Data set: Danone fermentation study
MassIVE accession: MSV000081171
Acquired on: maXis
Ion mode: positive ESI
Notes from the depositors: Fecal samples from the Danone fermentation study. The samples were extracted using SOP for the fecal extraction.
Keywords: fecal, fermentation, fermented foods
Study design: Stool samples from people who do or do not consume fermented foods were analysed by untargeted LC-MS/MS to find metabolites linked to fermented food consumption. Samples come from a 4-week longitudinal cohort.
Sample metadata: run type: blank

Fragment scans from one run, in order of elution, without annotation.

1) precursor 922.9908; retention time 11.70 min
236.9578/1141 | 247.9313/3125 | 250.9090/1522 | 254.9722/856 | 256.9664/1189 | 291.9437/868 | 319.9312/987 | 321.9294/2651 | 341.9314/1165 | 433.9388/809 | 451.9499/761 | 453.9491/2258 | 454.9344/879 | 543.9712/832 | 563.9550/713 | 565.9589/6099 | 566.9553/844 | 657.9703/904 | 677.9721/6659 | 678.9774/1213 | 789.9899/10000 | 790.9879/1058

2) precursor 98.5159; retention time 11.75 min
74.9517/1777 | 80.9746/1184 | 87.0023/10000 | 96.0098/8220

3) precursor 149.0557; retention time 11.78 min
95.0472/220 | 105.0327/3037 | 106.0363/385 | 113.9621/229 | 126.0430/395 | 132.0032/339 | 135.1068/495 | 146.9750/156 | 149.0584/10000

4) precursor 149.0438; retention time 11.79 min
104.0062/528 | 105.0335/10000 | 135.1038/1906 | 136.1074/968 | 136.9790/733 | 146.9761/499

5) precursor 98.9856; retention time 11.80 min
87.0041/2368 | 96.0101/2727 | 98.9838/10000

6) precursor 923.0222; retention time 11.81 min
212.9182/577 | 234.9622/433 | 247.9313/2328 | 250.9107/842 | 254.9728/523 | 259.9354/448 | 271.9333/433 | 299.9277/379 | 321.9303/1797 | 339.9388/728 | 341.9343/903 | 433.9353/986 | 451.9604/668 | 453.9476/683 | 565.9635/2033 | 635.9793/394 | 655.9820/668 | 677.9713/2602 | 678.9794/751 | 789.9926/5917 | 790.9938/1252 | 923.0145/10000

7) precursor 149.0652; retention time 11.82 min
88.9088/632 | 95.0468/522 | 105.0331/10000 | 107.0917/1044 | 108.9874/577 | 116.9647/824 | 121.9642/604 | 122.0211/1016 | 123.0187/659 | 130.9995/467 | 132.0051/1868 | 135.1046/1154 | 136.9860/796 | 140.9261/494 | 146.0276/687

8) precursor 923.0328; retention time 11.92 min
175.9901/797 | 245.9371/661 | 247.9350/1846 | 250.9084/1122 | 291.9401/912 | 299.9244/661 | 319.9329/912 | 321.9275/1605 | 341.9377/829 | 433.9462/829 | 453.9233/703 | 453.9504/1583 | 454.9262/1080 | 545.9662/755 | 563.9756/892 | 565.9655/3389 | 657.9702/1773 | 677.9794/4972 | 678.9672/986 | 789.9902/10000 | 790.9960/1689 | 920.4819/577

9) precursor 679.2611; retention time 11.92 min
104.8681/316 | 244.9379/299 | 306.8711/299 | 315.1138/299 | 328.8595/366 | 337.1037/3438 | 338.1016/1013 | 339.0280/399 | 365.0574/299 | 365.1393/10000 | 366.1397/2275 | 367.1473/781 | 380.7968/332 | 427.1004/382 | 563.9412/316 | 607.8347/382 | 609.5465/399 | 624.6390/432 | 627.7981/581 | 632.7577/366 | 633.7372/366 | 649.9882/532

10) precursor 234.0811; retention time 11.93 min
85.1013/4255 | 106.0357/5321 | 151.0271/4255 | 151.9436/10000 | 155.9681/3617 | 185.0977/3405 | 188.9279/4255 | 193.9298/4255 | 201.8617/6811 | 206.8351/4255 | 207.0534/6387 | 207.1917/5959 | 209.9538/4683 | 210.9276/8510 | 211.9385/5535 | 212.9033/5107 | 215.0259/3405 | 221.9546/4897 | 227.9617/4255 | 229.9541/4683 | 230.1333/7235

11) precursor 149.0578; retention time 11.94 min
89.0591/235 | 105.0330/470 | 106.0376/261 | 113.9434/192 | 122.0199/453 | 131.9263/253 | 135.1013/427 | 138.9582/279 | 149.0591/10000

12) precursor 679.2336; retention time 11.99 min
163.0783/636 | 285.0634/636 | 299.1502/482 | 333.7895/443 | 337.1047/9536 | 338.1082/1522 | 339.1060/520 | 355.1826/462 | 365.1353/10000 | 366.1407/3835 | 368.7764/462 | 412.8976/616 | 422.8212/405 | 455.6543/578 | 473.9517/674 | 480.0989/520 | 500.4730/501 | 500.7132/578 | 557.8958/405 | 559.7584/520 | 562.9481/501 | 602.4957/405

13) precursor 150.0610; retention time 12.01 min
77.0395/568 | 105.0319/8691 | 106.0359/1733 | 109.0692/824 | 120.0456/483 | 122.0213/483 | 127.0359/625 | 131.9264/455 | 131.9731/653 | 132.0035/1420 | 134.0964/1306 | 135.1071/3948 | 138.9965/682 | 142.9673/568 | 144.9789/880 | 146.0054/682 | 150.0636/10000

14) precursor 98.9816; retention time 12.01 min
84.9481/421 | 87.0050/921 | 96.0083/4421 | 98.9834/10000

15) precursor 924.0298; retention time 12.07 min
247.9305/330 | 321.9297/235 | 545.9601/237 | 565.9618/295 | 677.9756/1029 | 789.9904/895 | 922.0118/10000 | 924.0219/360

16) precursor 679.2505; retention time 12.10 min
105.0345/693 | 132.9866/554 | 197.9315/762 | 263.0781/716 | 337.0652/901 | 337.1046/6699 | 338.1093/1178 | 365.1333/10000 | 366.1384/4250 | 367.0993/577 | 464.8432/508 | 498.7145/485 | 515.0879/554 | 515.6865/554 | 544.9764/670 | 595.2238/878 | 602.8345/508 | 606.3432/531 | 626.8030/808 | 630.8040/531 | 631.6818/531 | 652.7458/739

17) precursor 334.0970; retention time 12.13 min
105.0335/316 | 149.0589/10000 | 150.0630/2059 | 151.0992/332 | 195.9311/249 | 235.0966/233 | 315.9155/216

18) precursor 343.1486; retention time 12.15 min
105.0345/1365 | 163.0753/10000 | 164.0801/1115 | 176.9401/239 | 177.9406/284 | 198.9252/250 | 207.0271/330 | 231.0874/330 | 244.9458/262 | 282.8911/250 | 283.0218/205 | 284.0295/273 | 289.0633/205 | 290.8322/250 | 291.9218/319 | 295.8133/250 | 295.9379/205 | 301.0847/228 | 303.0210/216 | 313.0689/239 | 333.9012/216 | 341.1612/216

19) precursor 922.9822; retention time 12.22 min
245.9380/1271 | 247.9316/3394 | 250.9088/1146 | 259.9359/954 | 268.9178/976 | 299.9260/1067 | 319.9311/1374 | 321.9308/1509 | 339.9386/840 | 341.9371/1374 | 431.9371/749 | 433.9432/806 | 451.9568/908 | 453.9461/1441 | 545.9517/863 | 565.9585/3099 | 566.9590/761 | 657.9626/954 | 677.9839/6955 | 678.9660/1770 | 789.9911/10000 | 790.9919/1816

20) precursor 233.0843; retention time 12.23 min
105.0347/4063 | 155.0545/2500 | 173.0051/3282 | 193.1654/3749 | 194.9457/3282 | 197.0100/10000 | 208.9715/3908 | 213.9463/2657 | 215.0017/3594 | 224.1584/6096 | 225.0619/3908 | 225.9324/2814 | 231.0286/3439

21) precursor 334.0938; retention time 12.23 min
99.1233/345 | 105.0338/1296 | 113.9650/253 | 135.9666/314 | 149.0602/10000 | 150.0648/1307 | 172.9993/294 | 188.9248/213 | 198.9592/213 | 213.0368/385 | 215.0296/253 | 251.0032/223 | 268.0333/253 | 268.8938/638 | 276.1661/213 | 284.9824/263 | 311.8661/213 | 313.0072/223 | 315.1171/223 | 331.8781/223 | 332.3958/253 | 334.0948/740

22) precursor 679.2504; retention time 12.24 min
311.0330/505 | 321.0677/615 | 336.9628/527 | 337.1041/4966 | 338.0680/549 | 338.1085/1165 | 344.1560/637 | 365.1317/10000 | 366.1398/4504 | 367.1317/659 | 378.4579/417 | 400.8455/417 | 493.3561/417 | 523.7126/593 | 524.3206/659 | 530.8795/593 | 539.7705/439 | 578.6550/461 | 583.9900/571 | 598.4416/505 | 618.0629/505 | 618.6393/417

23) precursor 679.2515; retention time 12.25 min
273.0943/443 | 337.1023/7769 | 338.1116/2000 | 365.0488/525 | 365.0786/475 | 365.1344/10000 | 366.1408/2114 | 367.1305/525 | 367.8544/295 | 394.7753/295 | 424.8618/279 | 438.8001/508 | 447.8473/361 | 451.4581/377 | 493.2342/443 | 517.1935/557 | 536.8643/328 | 542.8337/393 | 579.1210/328 | 589.6739/311 | 618.9396/262 | 620.7499/344

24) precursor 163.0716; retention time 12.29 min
91.9562/922 | 95.0479/754 | 105.0334/5586 | 118.9445/950 | 118.9726/782 | 130.0249/782 | 131.0342/838 | 133.0843/587 | 135.1048/503 | 139.9836/503 | 140.9888/503 | 144.0368/587 | 145.0053/698 | 149.1157/670 | 163.0755/10000

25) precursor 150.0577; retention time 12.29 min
77.0369/3752 | 89.0513/1692 | 99.0079/1986 | 105.0338/10000 | 106.0341/3016 | 114.9881/1912 | 122.0190/1471 | 128.0203/2354 | 135.1046/5956 | 148.0206/1618

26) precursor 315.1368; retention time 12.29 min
105.0337/1147 | 149.0589/10000 | 150.0613/1504

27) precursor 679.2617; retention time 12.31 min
150.0620/405 | 192.9926/378 | 243.1019/283 | 295.9075/297 | 337.1047/3240 | 338.1051/1714 | 362.9278/270 | 365.1360/10000 | 366.1377/1836 | 367.1479/715 | 392.8458/297 | 393.0539/283 | 451.0532/270 | 495.3692/499 | 534.7245/391 | 550.7150/324 | 556.7738/378 | 574.2821/391 | 600.6580/324 | 612.6638/391 | 625.0246/432 | 644.7655/297

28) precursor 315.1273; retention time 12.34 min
105.0336/1044 | 106.0373/246 | 149.0587/10000 | 150.0609/1088

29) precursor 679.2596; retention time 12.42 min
198.9905/448 | 243.1010/597 | 254.8155/448 | 287.0969/522 | 316.8996/429 | 337.0548/466 | 337.1049/8115 | 338.1084/2500 | 339.1097/746 | 364.8773/504 | 365.0742/671 | 365.1371/10000 | 366.1359/2277 | 367.1454/895 | 428.8752/429 | 455.0525/504 | 508.0891/485 | 515.7912/504 | 538.3094/560 | 589.6028/522 | 628.1851/522 | 676.8423/485

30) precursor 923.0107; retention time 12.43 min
245.9379/745 | 247.9293/1271 | 248.9129/466 | 250.9121/933 | 319.9330/481 | 320.9224/534 | 321.9286/2272 | 339.9408/406 | 341.9366/933 | 431.9484/963 | 433.9468/549 | 453.9463/1309 | 563.9595/512 | 565.9655/2392 | 566.9501/512 | 677.9749/3416 | 678.9835/662 | 789.9207/519 | 789.9892/7276 | 790.9893/1452 | 808.0184/767 | 923.0141/10000

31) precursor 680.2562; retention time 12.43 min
105.0340/381 | 125.0316/363 | 324.8302/571 | 337.1035/5776 | 338.1084/1055 | 364.3297/640 | 365.1355/10000 | 366.1404/3079 | 367.1426/554 | 376.7936/674 | 486.7663/415 | 537.6414/381 | 538.1878/571 | 576.5795/588 | 588.5506/554 | 590.8087/588 | 596.4688/381 | 601.7883/450 | 602.9601/398 | 617.9380/657 | 626.1922/467 | 649.9254/571

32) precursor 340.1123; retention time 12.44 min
105.0333/218 | 163.0735/2571 | 267.0926/210 | 271.0679/226 | 323.2159/210 | 329.3908/273 | 337.1053/350 | 337.1735/265 | 338.0136/234 | 338.1084/10000 | 340.1118/561

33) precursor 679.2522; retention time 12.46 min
226.8673/389 | 259.0484/374 | 271.0474/344 | 328.8289/344 | 336.2687/494 | 337.1074/4475 | 338.1046/1692 | 339.0910/314 | 365.0611/494 | 365.1355/10000 | 366.1363/2036 | 367.1545/599 | 385.6539/374 | 441.1546/389 | 449.9451/374 | 474.0304/434 | 567.7275/329 | 598.3627/359 | 610.8491/509 | 636.7706/329 | 654.5607/434 | 654.8597/434

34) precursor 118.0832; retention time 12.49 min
78.9838/362 | 91.0569/814 | 118.0844/10000

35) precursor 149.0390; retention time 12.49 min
97.0080/612 | 105.0120/585 | 105.0328/10000 | 132.0023/612 | 138.0498/958 | 144.9791/479

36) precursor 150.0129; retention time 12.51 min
77.0364/2208 | 95.0524/3899 | 99.0004/1039 | 105.0351/10000 | 106.0399/1169 | 107.0392/1559 | 110.0133/1559 | 116.9709/1819 | 121.0303/1883 | 122.0196/2078 | 133.9655/1104 | 134.0892/1559 | 135.1038/6626 | 136.0389/1883 | 150.0140/5261

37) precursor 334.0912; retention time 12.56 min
89.0583/471 | 105.0353/1083 | 109.9692/204 | 147.9531/257 | 148.9884/354 | 149.0589/10000 | 150.0616/2229 | 151.0670/482 | 216.9107/268 | 220.9044/289 | 228.2088/386 | 233.0799/418 | 253.0208/289 | 262.0495/375 | 270.8893/204 | 281.8789/364 | 286.8308/268 | 287.1147/257 | 293.7931/289 | 304.9778/279 | 324.7867/471 | 330.8474/257

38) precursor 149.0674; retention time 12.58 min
88.0131/1117 | 95.0479/688 | 103.0501/516 | 105.0333/10000 | 106.0360/602 | 108.9126/602 | 132.0032/831 | 135.1062/630

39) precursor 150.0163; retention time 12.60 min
84.9619/2170 | 90.9038/909 | 105.0336/10000 | 106.0385/2978 | 134.8712/1817 | 135.1030/1515 | 136.9945/1767 | 140.9457/858 | 150.0144/5301

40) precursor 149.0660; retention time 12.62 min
84.9602/593 | 105.0334/10000 | 112.1156/1024 | 123.9683/539 | 134.0979/593 | 134.9762/835 | 135.1094/863

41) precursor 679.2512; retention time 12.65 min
337.1034/3652 | 338.1049/1532 | 338.8288/353 | 365.0726/505 | 365.1323/10000 | 366.1393/3250 | 399.8037/353 | 425.8043/353 | 429.7928/438 | 444.1967/573 | 467.0079/353 | 471.9691/404 | 472.8718/353 | 502.9559/488 | 512.9263/404 | 544.8848/387 | 573.3547/353 | 576.3119/606 | 579.8798/387 | 590.9425/757 | 634.8057/471 | 637.8659/505

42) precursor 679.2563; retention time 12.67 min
104.9326/346 | 218.7943/303 | 244.9935/317 | 337.1035/6875 | 338.1180/1124 | 339.1078/331 | 340.0971/303 | 360.9539/331 | 365.0890/822 | 365.1375/10000 | 366.1411/2277 | 367.1320/360 | 470.0348/346 | 481.8737/346 | 507.4125/375 | 508.8712/389 | 532.8102/389 | 545.4697/461 | 579.0521/447 | 594.2997/346 | 616.0726/346 | 662.7520/331

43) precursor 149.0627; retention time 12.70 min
82.1128/205 | 105.0329/2074 | 106.9263/205 | 122.0107/160 | 130.0061/182 | 132.0009/152 | 134.0952/258 | 135.1057/175 | 143.9891/243 | 149.0592/10000

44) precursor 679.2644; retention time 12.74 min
199.0296/314 | 203.1901/254 | 243.0981/266 | 296.8225/266 | 313.0515/254 | 337.1025/4861 | 338.1084/1403 | 365.1348/10000 | 366.1389/2261 | 367.1468/544 | 393.9077/266 | 418.8931/242 | 419.9691/375 | 442.9574/302 | 482.8807/423 | 518.9031/254 | 563.2878/327 | 563.8020/290 | 569.1650/327 | 603.1600/278 | 624.6669/314 | 644.2028/387

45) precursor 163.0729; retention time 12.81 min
92.0561/576 | 105.0328/4363 | 114.9554/818 | 117.9808/1030 | 126.9607/576 | 128.9610/909 | 134.0322/939 | 139.9800/697 | 140.0295/576 | 154.9648/879 | 163.0755/10000

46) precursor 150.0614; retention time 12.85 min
90.9028/1326 | 105.0313/10000 | 106.0373/1928 | 112.0088/1989 | 117.9659/1326 | 127.9876/1688 | 132.0066/1567 | 146.0278/1447 | 150.0626/4398

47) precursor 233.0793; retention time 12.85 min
83.0198/338 | 105.0328/1769 | 106.0384/1034 | 139.0744/437 | 165.9867/358 | 179.0038/735 | 192.9541/795 | 201.0029/517 | 208.9704/378 | 209.0652/2445 | 210.9293/358 | 215.0301/775 | 216.0221/914 | 218.0716/855 | 219.0717/656 | 220.9703/378 | 229.1931/735 | 233.0758/10000

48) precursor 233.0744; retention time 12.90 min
105.0319/961 | 142.9897/394 | 146.9970/690 | 153.0878/493 | 162.9998/591 | 163.0704/394 | 174.9914/394 | 180.9751/788 | 186.9818/813 | 190.1147/566 | 197.0045/493 | 201.9234/739 | 201.9893/542 | 204.9936/566 | 209.2605/739 | 215.0222/542 | 219.0076/419 | 221.0747/1108 | 227.0903/1059 | 233.0780/10000

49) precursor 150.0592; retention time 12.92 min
74.9734/1250 | 76.9215/926 | 104.0088/741 | 105.0326/5738 | 106.0373/2916 | 116.9642/926 | 131.9740/926 | 132.0081/1111 | 134.0959/1250 | 135.1035/5601 | 136.1082/2130 | 144.9859/1990 | 146.0260/833 | 148.1171/1111 | 150.0614/10000

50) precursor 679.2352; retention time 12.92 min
124.0393/349 | 182.0834/395 | 337.1038/4431 | 338.1087/1032 | 365.0554/349 | 365.1340/10000 | 366.1357/2473 | 366.2112/349 | 367.1344/440 | 375.2317/349 | 390.0290/440 | 410.7959/349 | 425.7403/440 | 434.8555/319 | 494.8469/501 | 521.1234/334 | 536.5474/501 | 563.8044/349 | 608.8992/334 | 621.1469/364 | 632.8636/379 | 645.2716/652

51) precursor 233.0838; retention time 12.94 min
95.0459/686 | 161.9837/907 | 193.9343/809 | 197.0087/637 | 209.0629/760 | 215.0187/1054 | 218.0652/711 | 218.9667/1127 | 220.9333/1127 | 233.0802/10000

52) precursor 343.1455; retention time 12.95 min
102.0585/274 | 105.0332/4468 | 149.0527/274 | 150.0705/245 | 163.0739/10000 | 164.0755/1283 | 192.9399/288 | 241.0575/274 | 292.1039/461 | 318.9309/288 | 320.9047/403 | 325.8614/331 | 332.9699/403

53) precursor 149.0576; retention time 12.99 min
78.9975/338 | 88.0152/142 | 95.0516/189 | 99.0014/142 | 105.0335/2413 | 105.0692/181 | 126.9827/204 | 132.0021/267 | 149.0595/10000

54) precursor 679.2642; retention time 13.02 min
105.0287/349 | 164.0776/349 | 337.0604/381 | 337.1019/7793 | 338.1061/1809 | 339.1110/508 | 352.7141/540 | 364.6891/413 | 365.1349/10000 | 366.1402/809 | 367.1215/444 | 396.2254/317 | 453.9335/333 | 502.4004/365 | 510.5108/555 | 511.0427/397 | 519.2728/508 | 522.3819/508 | 529.3329/413 | 553.1925/397 | 598.8138/333 | 626.7655/365

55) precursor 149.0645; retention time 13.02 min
104.9228/779 | 105.0326/10000 | 106.0382/1212 | 122.0234/1385 | 130.0054/1385 | 132.0020/952 | 135.1056/2164 | 139.9792/1038 | 144.0524/1168 | 147.0036/1038
